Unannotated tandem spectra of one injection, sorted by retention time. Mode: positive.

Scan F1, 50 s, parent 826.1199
146.061 4
188.069 54
189.073 5
205.097 8
249.054 3
540.005 2
622.029 100
623.033 12
624.036 5
644.012 6

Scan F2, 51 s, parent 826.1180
146.058 4
188.070 39
189.074 8
205.097 10
206.097 3
540.001 4
622.029 100
623.035 16
624.041 2
644.015 2

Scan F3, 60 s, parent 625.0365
393.969 4
415.969 3
455.984 3
475.993 4
477.988 6
540.005 15
541.007 4
558.017 5
622.028 100
623.030 32

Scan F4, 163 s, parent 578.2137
274.104 5
328.109 5
382.175 13
384.173 22
385.184 5
402.182 100
403.185 29
404.170 5
560.196 6
578.212 18

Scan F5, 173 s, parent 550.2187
110.093 5
250.077 8
264.087 4
318.122 6
342.160 4
354.179 7
374.127 4
374.186 100
375.190 30
550.215 21

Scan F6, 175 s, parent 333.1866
85.028 6
96.090 6
206.028 6
216.033 6
227.127 5
234.038 15
250.034 6
331.213 7
333.187 100

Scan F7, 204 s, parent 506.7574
102.056 16
129.101 100
198.126 12
201.088 12
213.084 17
215.140 17
216.135 12
226.116 25
240.131 24
244.127 13

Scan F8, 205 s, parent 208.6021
110.096 100
121.031 17
122.038 18
164.049 24
177.020 31
177.043 18
178.051 19
191.059 42
192.009 16
205.016 74

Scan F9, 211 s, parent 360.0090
181.038 69
196.082 57
207.059 64
225.063 56
226.052 55
252.094 62
277.090 100
303.096 58
313.942 63
339.220 57

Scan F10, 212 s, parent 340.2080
89.066 5
171.082 6
184.067 7
230.033 5
232.034 22
244.037 5
260.028 100
261.028 13
288.020 66
289.024 23

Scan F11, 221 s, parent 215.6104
110.094 100
135.045 41
162.044 32
163.039 35
165.049 36
187.037 36
190.033 37
191.059 36
203.059 38
205.018 55

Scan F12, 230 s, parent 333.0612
198.081 18
213.100 35
214.101 9
226.072 49
229.095 14
240.087 20
241.096 100
242.097 20
255.114 15
283.103 13

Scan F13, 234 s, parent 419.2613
233.038 2
233.085 2
309.066 2
419.262 100

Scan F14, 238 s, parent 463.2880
137.063 5
203.070 36
204.068 5
209.087 2
253.200 2
288.159 37
289.163 5
353.096 2
359.237 2
463.287 100

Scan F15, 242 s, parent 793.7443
169.132 18
183.148 36
211.142 25
213.086 100
284.123 56
339.201 47
443.138 20
514.177 32
763.929 26
764.434 18

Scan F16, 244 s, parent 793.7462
183.149 33
185.053 14
185.091 23
211.144 16
213.085 100
231.060 18
284.123 52
339.196 26
514.177 29
763.920 17

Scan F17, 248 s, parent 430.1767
260.059 14
278.071 7
344.102 8
361.110 6
387.123 10
398.149 29
399.155 8
416.160 100
417.166 22
430.176 15

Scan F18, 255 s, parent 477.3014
141.019 4
163.070 4
191.105 23
215.110 4
243.136 4
245.149 4
285.182 5
286.181 3
303.198 6
477.302 100

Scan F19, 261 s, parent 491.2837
110.072 6
167.022 6
169.067 8
193.098 7
431.261 20
432.252 9
491.280 100

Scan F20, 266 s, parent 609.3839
111.117 5
180.102 12
181.102 7
554.247 5
609.381 100

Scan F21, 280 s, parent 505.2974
217.004 3
262.946 4
301.163 3
370.955 4
387.235 4
403.241 5
445.231 5
445.278 18
446.282 4
505.297 100

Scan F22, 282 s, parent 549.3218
206.052 4
376.841 4
411.049 4
489.303 17
490.303 6
549.323 100

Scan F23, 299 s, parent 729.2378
278.043 6
305.073 6
323.081 60
324.087 11
341.094 6
499.147 26
500.152 9
517.158 100
518.161 33
519.160 7

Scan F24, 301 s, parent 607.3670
137.057 4
161.053 5
355.018 4
368.926 4
462.260 4
547.341 12
548.339 4
607.365 100

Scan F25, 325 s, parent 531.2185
184.080 4
205.124 4
245.163 4
287.208 4
309.183 35
310.184 7
355.188 100
356.195 16
485.230 11
531.226 66

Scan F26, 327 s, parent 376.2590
208.146 12
209.130 43
218.128 22
262.254 17
263.261 6
275.177 20
292.201 31
293.189 21
302.185 46
376.262 100

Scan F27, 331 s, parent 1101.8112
120.080 36
136.076 37
147.076 18
216.096 18
248.124 52
270.144 15
398.203 28
416.212 100
417.218 22
440.210 22

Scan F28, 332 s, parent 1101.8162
120.080 38
129.101 16
136.074 49
248.124 47
270.146 20
398.203 30
416.215 100
417.217 20
440.212 25
702.342 18

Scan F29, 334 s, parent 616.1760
498.145 5
505.223 3
540.003 5
544.152 4
555.172 4
556.165 3
557.160 59
558.162 25
614.172 8
616.175 100

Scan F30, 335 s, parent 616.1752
500.161 3
555.163 7
557.163 55
558.166 27
559.169 5
614.175 6
616.180 100

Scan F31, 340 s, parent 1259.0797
120.082 23
129.100 10
136.076 17
147.074 13
248.124 44
270.143 17
398.208 12
416.214 100
417.219 26
440.217 22

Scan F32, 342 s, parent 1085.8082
120.080 46
129.101 32
136.074 46
169.095 31
216.095 24
270.147 30
288.154 100
416.216 24
437.194 25
440.217 26

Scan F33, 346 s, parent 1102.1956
120.080 30
136.075 48
147.076 30
248.125 56
270.144 31
398.202 21
416.214 100
417.215 25
440.206 17
702.340 15

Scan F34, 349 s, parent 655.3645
110.072 4
165.089 33
166.100 5
205.123 6
213.130 4
245.153 5
338.166 7
339.176 100
340.183 14
361.154 5

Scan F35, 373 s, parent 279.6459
86.094 13
104.106 16
124.999 57
172.953 21
181.025 24
184.072 100
190.962 54
198.972 17
216.978 29
240.098 20

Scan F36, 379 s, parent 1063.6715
104.106 20
184.072 42
502.329 5
520.339 100
521.342 26
542.320 7
544.339 94
545.342 27
546.346 5
1063.672 25

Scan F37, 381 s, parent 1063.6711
104.106 27
184.072 48
483.247 8
520.338 100
521.342 25
542.321 20
543.323 7
544.339 90
545.342 25
1063.672 16

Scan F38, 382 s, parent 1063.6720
104.106 62
184.072 67
483.247 44
484.251 13
520.338 100
521.343 24
542.320 92
543.325 29
544.338 94
545.342 23

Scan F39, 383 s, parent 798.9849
104.107 48
184.072 100
483.243 32
484.249 9
502.328 8
520.344 7
542.318 20
543.352 5
796.534 5
796.621 6

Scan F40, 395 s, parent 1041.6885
104.107 30
184.073 63
459.247 6
496.340 100
497.342 26
518.319 15
544.336 7
546.356 92
547.359 24
1041.688 14

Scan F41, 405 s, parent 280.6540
104.107 65
112.989 21
124.999 30
149.015 31
172.954 23
184.072 100
190.961 70
198.968 22
216.977 72
228.977 29

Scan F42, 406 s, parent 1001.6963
104.106 44
184.071 40
480.344 100
481.346 27
482.358 66
483.353 12
504.340 18
520.327 9
522.354 74
523.354 26

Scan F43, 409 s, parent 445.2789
123.079 16
141.053 14
149.057 21
151.074 34
167.068 42
169.048 37
169.085 17
195.064 100
223.060 49
241.070 16

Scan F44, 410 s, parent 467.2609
109.098 4
184.072 6
195.056 3
196.066 4
292.300 23
293.298 6
310.308 8
411.198 10
465.247 17
467.264 100

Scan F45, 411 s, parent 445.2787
141.053 18
149.058 24
151.075 24
167.069 47
169.048 16
193.048 23
195.064 100
197.079 16
221.043 28
223.058 48

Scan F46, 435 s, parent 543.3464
104.106 58
146.981 18
184.072 15
216.976 5
299.062 15
300.063 5
341.304 32
487.279 100
488.281 5
506.359 11

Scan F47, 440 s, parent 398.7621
125.001 10
163.014 24
184.073 45
216.981 16
313.207 10
319.202 16
331.214 19
337.204 100
338.210 8
355.221 10

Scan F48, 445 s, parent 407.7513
86.097 11
125.001 17
163.014 13
184.073 100
189.004 10
191.004 11
262.251 30
264.268 21
334.164 10
335.164 21

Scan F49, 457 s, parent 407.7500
98.983 11
124.998 16
163.013 27
171.030 10
184.074 100
185.078 19
199.028 10
262.253 28
264.268 12
334.174 12

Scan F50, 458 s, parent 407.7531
86.096 13
124.999 28
163.017 37
184.074 100
185.012 19
185.077 13
189.004 14
262.253 25
264.266 13
335.165 20

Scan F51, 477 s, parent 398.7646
124.999 17
163.019 18
184.074 45
263.246 10
319.193 13
331.214 14
336.240 9
337.206 100
338.213 13
355.217 7

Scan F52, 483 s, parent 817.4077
133.086 1
147.046 2
184.074 100
185.076 10
186.079 1
817.407 17

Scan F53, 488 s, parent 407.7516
86.097 13
125.001 17
163.017 22
174.988 12
184.074 100
185.078 10
189.003 17
191.001 9
262.252 13
264.269 14

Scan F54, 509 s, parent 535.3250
104.108 8
184.072 17
199.214 3
252.053 3
279.154 6
282.281 10
307.114 5
363.168 3
479.263 8
535.326 100

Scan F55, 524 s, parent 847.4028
133.090 2
145.066 3
147.047 6
148.047 2
184.072 59
185.077 2
191.071 3
434.070 1
843.513 1
847.402 100

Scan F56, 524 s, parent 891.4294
104.109 8
147.048 18
148.049 14
184.073 27
233.124 6
288.975 6
305.979 8
341.301 7
342.314 6
891.430 100

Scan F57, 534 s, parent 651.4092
184.073 19
185.075 5
186.081 5
315.114 3
371.169 4
521.270 3
595.293 3
595.348 9
649.391 19
651.409 100

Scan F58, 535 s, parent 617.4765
138.053 11
178.107 10
264.267 12
337.234 74
338.238 21
339.248 34
475.992 12
540.005 22
615.451 22
617.479 100

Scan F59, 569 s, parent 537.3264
253.042 83
254.044 12
271.054 6
282.280 23
309.105 100
310.105 16
365.168 79
366.170 17
421.229 10
499.276 10

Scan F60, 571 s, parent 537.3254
147.115 9
253.043 77
254.047 21
282.279 54
283.281 12
309.106 100
310.104 11
365.166 74
366.169 18
499.275 19

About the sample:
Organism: Homo sapiens
MS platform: maXis
Study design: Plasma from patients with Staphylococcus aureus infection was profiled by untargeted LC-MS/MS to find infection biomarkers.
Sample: material: plasma
Title: S aureus infection biomarkers
Repository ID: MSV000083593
